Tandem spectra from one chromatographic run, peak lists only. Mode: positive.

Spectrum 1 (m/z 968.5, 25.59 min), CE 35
m/e: 395.3 459.4 466.3 494.2 563.2 565.4 634.3 636.3 654.5 662.3 680.3 705.3 707.4 733.3 751.4 764.5 782.5 804.4 822.5 853.6 950.7 951.6
norm. int.: 80 62 70 160 107 233 160 223 94 83 105 120 96 109 149 126 858 49 176 999 91 167

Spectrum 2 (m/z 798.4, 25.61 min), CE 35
m/e: 251.3 368.3 504.3 522.3 532.2 540.3 550.3 552.4 568.3 582.5 619.4 635.4 645.3 653.4 663.4 669.4 681.4 699.5 744.4 762.5 780.5 781.3
norm. int.: 37 102 19 37 19 54 195 21 246 18 12 25 53 90 358 33 804 12 17 100 999 11

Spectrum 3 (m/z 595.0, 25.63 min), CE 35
m/e: 199.9 232.0 265.0 266.0 352.0 384.0 386.1 418.1 419.1 428.0 443.2 463.3 472.1 475.1 480.9 488.2 559.2 576.4 577.4 578.2 585.5 586.5
norm. int.: 39 202 101 705 444 55 150 999 46 72 58 39 175 566 39 76 50 202 303 267 177 50

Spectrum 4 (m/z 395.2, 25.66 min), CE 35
m/e: 177.1 193.1 195.1 201.1 227.0 266.1 278.1 280.1 297.5 298.2 306.1 323.5 324.2 326.2 349.1 350.0 367.2 376.1 377.1 378.0 385.5 386.4
norm. int.: 39 47 999 107 42 25 53 54 97 326 74 61 247 75 49 29 955 57 194 59 67 110

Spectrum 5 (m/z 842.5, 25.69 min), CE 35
m/e: 254.2 255.2 272.2 282.0 353.1 385.3 422.3 436.1 454.2 472.4 482.3 535.2 553.4 571.4 672.6 780.5 798.6 806.5 812.6 824.0 824.7 825.7
norm. int.: 62 129 174 61 88 73 73 441 205 115 71 280 218 129 64 112 774 74 162 226 999 152

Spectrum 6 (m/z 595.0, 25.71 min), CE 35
m/e: 200.1 232.0 265.0 266.0 352.1 384.1 386.1 418.1 419.2 443.1 463.2 472.2 475.1 488.1 513.2 549.2 559.0 576.3 577.3 578.2 585.5 586.4
norm. int.: 41 162 129 624 443 41 131 999 39 44 44 138 460 73 46 42 52 177 303 307 139 43

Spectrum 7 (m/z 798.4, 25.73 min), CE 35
m/e: 251.1 368.3 481.4 504.3 522.3 532.3 540.3 550.3 552.3 568.3 582.4 635.3 637.6 645.4 653.5 663.4 669.3 681.5 699.6 744.5 762.4 780.5
norm. int.: 38 90 14 12 39 22 47 175 14 231 16 26 11 51 93 363 36 800 14 20 106 999

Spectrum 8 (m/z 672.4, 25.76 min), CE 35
m/e: 212.1 254.3 255.2 270.3 272.2 288.2 368.3 383.2 385.3 454.4 472.4 543.3 593.5 610.5 619.5 628.5 636.6 637.4 642.4 653.7 654.5 655.5
norm. int.: 55 34 367 57 127 34 60 40 41 39 54 91 65 54 43 999 38 56 55 65 397 171

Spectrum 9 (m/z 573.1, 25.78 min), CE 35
m/e: 178.0 193.0 210.0 255.1 256.2 403.1 404.1 421.0 458.3 459.1 475.1 537.1 538.1 542.4 550.4 551.2 553.1 554.3 555.2 556.1 563.3 564.1
norm. int.: 59 30 999 69 50 25 59 56 30 64 58 30 31 36 149 49 29 173 389 426 91 88

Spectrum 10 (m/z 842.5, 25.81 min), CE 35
m/e: 255.2 272.2 282.0 337.1 353.2 385.3 422.2 436.2 454.3 472.3 482.3 535.3 553.3 571.4 672.5 780.5 798.5 800.6 812.7 823.6 824.6 825.6
norm. int.: 106 134 67 59 72 67 75 421 178 141 66 274 217 107 61 130 771 56 142 169 999 152

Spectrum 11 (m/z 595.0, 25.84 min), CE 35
m/e: 200.1 232.0 265.1 266.0 352.1 384.0 385.5 386.2 392.1 418.1 443.2 463.1 472.2 475.1 488.1 513.3 559.2 576.2 577.1 578.0 585.3 586.1
norm. int.: 37 149 154 627 415 36 38 134 39 999 52 48 161 454 79 38 46 108 301 345 83 85

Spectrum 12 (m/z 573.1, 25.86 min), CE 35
m/e: 178.1 210.0 255.1 256.1 291.0 362.1 404.0 421.1 458.2 459.2 475.0 537.0 538.1 541.5 542.5 550.4 551.1 554.3 555.1 556.0 563.4 564.0
norm. int.: 50 999 79 50 70 37 42 58 31 75 50 38 45 31 52 108 66 183 300 537 135 100

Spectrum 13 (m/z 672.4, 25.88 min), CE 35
m/e: 212.2 255.2 270.1 272.2 288.1 368.4 383.2 385.4 454.3 455.5 472.3 543.4 593.4 610.6 611.5 619.5 628.5 636.4 637.5 642.5 654.4 655.5
norm. int.: 51 361 68 111 34 43 48 40 31 38 54 78 53 47 35 39 999 46 69 59 457 154

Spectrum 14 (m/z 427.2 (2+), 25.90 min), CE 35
m/e: 141.1 168.4 169.1 266.1 337.9 343.3 357.0 367.1 368.1 383.2 391.8 408.6 409.3 410.2 418.1 459.4 565.4 588.4 685.5 686.5 707.5
norm. int.: 46 10 86 14 12 187 25 13 12 11 294 48 72 10 44 22 13 21 999 22 15

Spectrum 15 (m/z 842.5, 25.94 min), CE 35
m/e: 255.2 272.2 282.0 353.1 385.3 436.1 454.2 472.5 482.1 535.3 553.3 571.5 672.6 780.5 798.5 806.6 807.6 812.2 812.8 823.5 824.6 825.7
norm. int.: 109 140 64 84 73 450 167 97 74 292 265 133 57 110 713 77 58 56 119 80 999 156

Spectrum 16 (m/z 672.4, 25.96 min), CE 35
m/e: 212.1 255.3 270.3 272.3 368.2 383.2 385.4 454.4 472.5 542.9 543.5 593.6 610.4 619.4 627.9 628.5 636.4 637.4 642.6 653.6 654.5 655.5
norm. int.: 59 376 57 114 44 39 63 41 47 40 65 47 57 41 95 999 37 80 66 80 460 185

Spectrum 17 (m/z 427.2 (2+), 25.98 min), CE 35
m/e: 141.1 169.0 266.0 289.1 338.1 343.2 357.0 367.3 391.9 408.6 409.3 410.1 417.8 459.4 565.4 588.4 685.4 686.4 707.6
norm. int.: 47 109 12 11 12 192 24 13 293 38 95 15 29 11 11 17 999 16 14

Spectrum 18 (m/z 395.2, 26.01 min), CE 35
m/e: 169.0 177.1 193.2 195.1 201.1 227.0 278.2 280.1 298.1 306.2 324.1 326.2 349.2 350.0 351.1 367.2 376.0 377.2 378.3 385.2 386.1 387.0
norm. int.: 33 33 57 999 127 46 58 46 438 67 323 82 48 31 31 959 70 290 31 43 146 38

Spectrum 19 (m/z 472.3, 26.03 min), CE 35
m/e: 140.0 158.1 175.1 212.1 230.2 254.3 255.2 272.2 280.2 324.3 385.3 393.3 428.1 436.4 437.4 442.3 443.4 453.7 454.4 455.3 462.9 463.8
norm. int.: 64 92 194 125 27 126 999 395 60 23 24 30 24 43 34 207 25 45 254 119 45 23

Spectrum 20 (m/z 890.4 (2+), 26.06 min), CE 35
m/e: 468.3 648.1 665.5 666.5 705.7 745.1 808.8 817.7 872.8 873.8 881.9 1097.7 1098.7 1099.7 1115.8 1294.8 1295.8 1375.7 1488.0 1488.9 1489.9 1616.9
norm. int.: 66 538 437 81 90 87 122 99 999 252 259 177 312 106 134 118 47 60 43 112 70 70

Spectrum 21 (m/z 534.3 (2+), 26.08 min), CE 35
m/e: 288.2 300.1 319.4 387.3 417.4 426.6 470.0 500.4 507.5 516.5 525.5 550.4 568.4 637.5 638.5 663.4 681.4 750.6 762.6 875.6
norm. int.: 22 10 31 36 22 25 34 60 21 90 999 18 12 85 14 15 13 16 12 11

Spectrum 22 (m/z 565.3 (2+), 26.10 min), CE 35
m/e: 217.1 263.1 289.3 324.2 334.1 385.1 395.3 398.8 413.1 434.4 466.3 537.4 542.4 543.2 546.5 547.4 556.2 699.5 796.5 823.4 841.4 867.5
norm. int.: 88 327 100 79 229 99 134 870 72 452 75 242 177 185 106 228 470 506 999 88 71 574

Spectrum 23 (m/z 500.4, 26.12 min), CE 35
m/e: 156.1 157.2 158.1 175.1 183.2 185.2 213.1 228.1 253.1 254.1 271.2 281.1 288.2 326.2 353.3 370.3 387.4 465.5 466.4 481.8 482.7 483.4
norm. int.: 199 34 138 651 57 109 236 110 55 43 823 60 122 59 55 99 38 353 156 39 296 999

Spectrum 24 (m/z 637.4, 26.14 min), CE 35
m/e: 223.1 251.2 276.3 288.3 324.2 332.3 350.3 387.4 408.4 435.3 463.3 480.4 494.4 500.4 559.5 577.4 602.5 603.5 608.4 618.5 619.5 620.5
norm. int.: 107 674 53 62 62 999 509 77 56 67 431 68 64 65 56 211 455 116 105 73 283 907

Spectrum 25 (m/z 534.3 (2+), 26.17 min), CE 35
m/e: 288.2 300.1 319.5 376.0 387.3 417.4 426.4 470.0 500.4 501.5 507.4 516.5 525.5 550.3 568.3 637.4 638.6 663.4 750.6 762.5 875.5 893.5
norm. int.: 23 11 33 11 39 20 27 31 57 11 20 96 999 19 12 86 15 17 17 16 11 10

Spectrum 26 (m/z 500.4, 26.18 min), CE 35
m/e: 156.1 157.1 158.0 175.1 183.1 185.2 213.1 228.1 253.1 254.1 270.5 271.2 281.1 288.3 326.1 353.4 370.2 387.3 465.4 466.4 482.3 483.4
norm. int.: 192 40 132 578 41 90 229 89 46 43 57 730 47 107 40 56 104 36 292 147 238 999

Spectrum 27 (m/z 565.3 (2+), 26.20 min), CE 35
m/e: 217.1 235.1 263.1 289.3 334.1 385.2 395.2 398.7 413.3 434.3 466.3 536.9 537.5 542.6 546.4 547.3 556.3 699.5 796.5 823.4 841.5 867.6
norm. int.: 102 66 326 111 217 96 103 857 60 474 66 55 160 203 66 229 455 537 999 92 67 546

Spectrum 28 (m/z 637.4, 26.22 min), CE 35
m/e: 223.2 251.2 288.2 324.2 332.2 350.2 370.1 387.3 435.3 463.3 480.4 494.3 500.3 559.6 565.5 577.6 602.5 603.5 608.4 618.6 619.7 620.5
norm. int.: 109 697 64 94 999 523 80 85 76 362 76 110 73 68 69 167 463 107 156 140 396 809

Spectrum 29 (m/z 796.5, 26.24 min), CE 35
m/e: 312.1 320.3 338.2 381.3 409.3 411.2 426.3 459.5 479.9 480.5 482.3 508.3 551.4 553.3 579.4 602.4 605.5 622.4 650.4 668.4 699.5 778.5
norm. int.: 41 71 191 92 501 40 43 48 49 375 39 815 253 50 844 92 30 231 999 988 181 962

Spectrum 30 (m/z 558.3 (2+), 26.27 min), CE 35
m/e: 217.1 235.2 263.1 289.2 334.1 385.1 391.8 413.1 427.3 431.2 539.5 540.5 549.4 550.1 685.5 782.6 783.6 809.4 827.5 853.5 951.5 968.6
norm. int.: 81 70 308 81 224 106 711 56 376 46 30 158 503 37 478 999 52 63 46 497 32 34

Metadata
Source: Homo sapiens
MS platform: Thermo LTQ XL
Preparation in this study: Sweat pooled, frozen, lyophilized; SDS-PAGE in 2 gels (175 ug peptides or 2 ug protein), slices excised, in-gel digested, reversed-phase nanoLC-MS/MS (Easy-Spray PepMap) on LTQ XL.
Material: sweat
Method: gel loaded with 2ug_Protein
Fraction: gel slice P
Treatment: exercise on treadmill
Sample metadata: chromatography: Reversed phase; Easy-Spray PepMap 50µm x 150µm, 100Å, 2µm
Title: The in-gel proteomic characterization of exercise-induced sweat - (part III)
